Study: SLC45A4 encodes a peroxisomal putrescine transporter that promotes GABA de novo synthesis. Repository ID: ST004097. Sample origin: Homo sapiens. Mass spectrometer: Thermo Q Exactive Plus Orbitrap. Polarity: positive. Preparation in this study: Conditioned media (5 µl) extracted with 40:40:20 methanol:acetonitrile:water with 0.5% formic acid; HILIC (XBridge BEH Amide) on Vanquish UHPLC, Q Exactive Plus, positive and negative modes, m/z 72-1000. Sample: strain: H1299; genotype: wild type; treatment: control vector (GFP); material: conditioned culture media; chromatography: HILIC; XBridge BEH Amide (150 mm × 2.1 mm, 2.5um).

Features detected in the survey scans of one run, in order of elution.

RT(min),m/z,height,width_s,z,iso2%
4.54,130.061,6.0e4,51,-,-
4.54,183.102,5.5e4,112,-,-
4.54,278.212,5.2e4,15,-,-
4.54,179.057,4.7e4,4,-,-
4.54,88.040,5.5e4,20,-,-
4.55,195.149,6.2e4,77,-,-
4.55,175.108,5.2e4,22,-,-
4.55,174.113,5.1e4,22,-,-
4.55,90.056,4.9e4,25,-,-
4.55,152.071,6.4e4,45,-,-
4.55,86.061,6.0e4,226,-,-
4.55,323.197,4.8e4,11,-,-
4.56,131.118,1.2e5,43,-,-
4.56,202.144,6.5e4,41,-,-
4.56,167.118,6.4e4,53,-,-
4.56,295.159,5.0e4,14,-,-
4.56,488.395,5.0e4,4,-,-
4.56,218.139,4.8e4,4,-,-
4.57,202.084,4.0e5,75,-,-
4.57,357.088,2.8e5,7,1,-
4.57,237.144,1.0e5,38,-,-
4.57,379.070,9.4e4,4,-,-
4.57,179.118,5.8e4,36,-,-
4.57,146.081,5.4e4,54,-,-
4.57,226.144,7.7e4,43,-,-
4.57,185.129,6.0e4,47,-,-
4.57,183.077,5.7e4,38,-,-
4.57,266.175,5.0e4,36,-,-
4.57,206.129,4.8e4,7,-,-
4.58,400.255,5.9e4,15,-,-
4.58,363.228,5.8e4,12,-,-
4.58,509.847,6.1e4,4,-,-
4.58,243.065,5.8e4,14,-,-
4.59,601.947,8.4e4,3,-,-
4.59,526.875,3.6e5,4,1,-
4.59,538.896,3.3e5,3,-,-
4.59,591.938,3.3e5,2,1,36
4.59,605.867,1.6e5,3,1,-
4.59,584.918,1.2e5,4,-,-
4.59,573.912,1.0e5,3,-,-
4.59,643.929,1.0e5,4,-,-
4.59,610.931,9.9e4,2,-,-
4.59,521.867,9.9e4,3,-,-
4.59,644.951,7.6e4,3,-,-
4.59,289.101,7.5e4,4,-,-
4.59,301.213,7.5e4,38,-,-
4.59,512.859,6.1e4,2,-,-
4.59,567.887,6.0e4,2,-,-
4.59,591.851,5.4e4,2,-,-
4.60,574.912,2.7e5,2,1,-
4.60,581.919,2.6e5,4,1,-
4.60,550.915,2.0e5,3,-,-
4.60,567.941,1.8e5,3,-,-
4.60,586.907,1.7e5,3,-,-
4.60,612.943,1.6e5,3,1,-
4.60,619.883,1.4e5,3,-,-
4.60,562.895,1.3e5,4,-,-
4.60,657.944,1.2e5,4,-,-
4.60,567.901,9.7e4,3,-,-
4.60,512.896,9.6e4,3,-,-
4.60,586.964,9.3e4,3,-,-
4.60,533.886,9.2e4,2,-,-
4.60,627.922,7.5e4,4,-,-
4.60,495.869,7.3e4,4,-,-
4.60,596.914,6.9e4,2,-,-
4.60,556.886,6.3e4,3,-,-
4.60,529.886,5.4e4,2,-,-
4.60,430.266,5.3e4,5,-,-
4.60,524.881,5.2e4,2,-,-
4.60,209.139,4.9e4,8,-,-
4.60,577.872,4.8e4,2,-,-
4.60,478.860,1.4e5,3,-,-
4.60,310.222,8.4e4,228,-,-
4.60,296.171,5.4e4,23,-,-
4.61,581.899,5.8e4,3,-,-
4.62,312.166,5.3e4,38,-,-
4.62,415.278,5.0e4,18,-,-
4.63,172.097,5.0e4,13,-,-
4.63,268.212,4.9e4,57,-,-
4.63,393.265,4.8e4,5,-,-
4.64,366.140,8.8e4,11,-,-
4.64,178.108,5.2e4,36,-,-
4.65,160.097,6.2e4,17,-,-
4.65,388.212,5.5e4,12,-,-
4.67,177.038,6.2e4,4,-,-
4.68,151.197,6.0e4,3,-,-
4.69,588.959,3.6e5,3,1,-
4.69,615.941,1.8e5,3,1,-
4.69,581.919,1.7e5,3,-,-
4.69,550.915,1.5e5,3,-,-
4.69,574.913,1.3e5,2,-,-
4.69,593.938,8.7e4,3,-,-
4.69,256.014,7.3e4,38,-,-
4.69,495.869,6.8e4,3,-,-
4.69,512.896,6.5e4,3,-,-
4.69,668.822,5.0e4,2,-,-
4.70,591.938,1.4e5,2,-,-
4.70,567.942,1.2e5,3,-,-
4.70,598.913,1.8e5,3,-,-
4.70,220.118,1.8e5,10,-,-
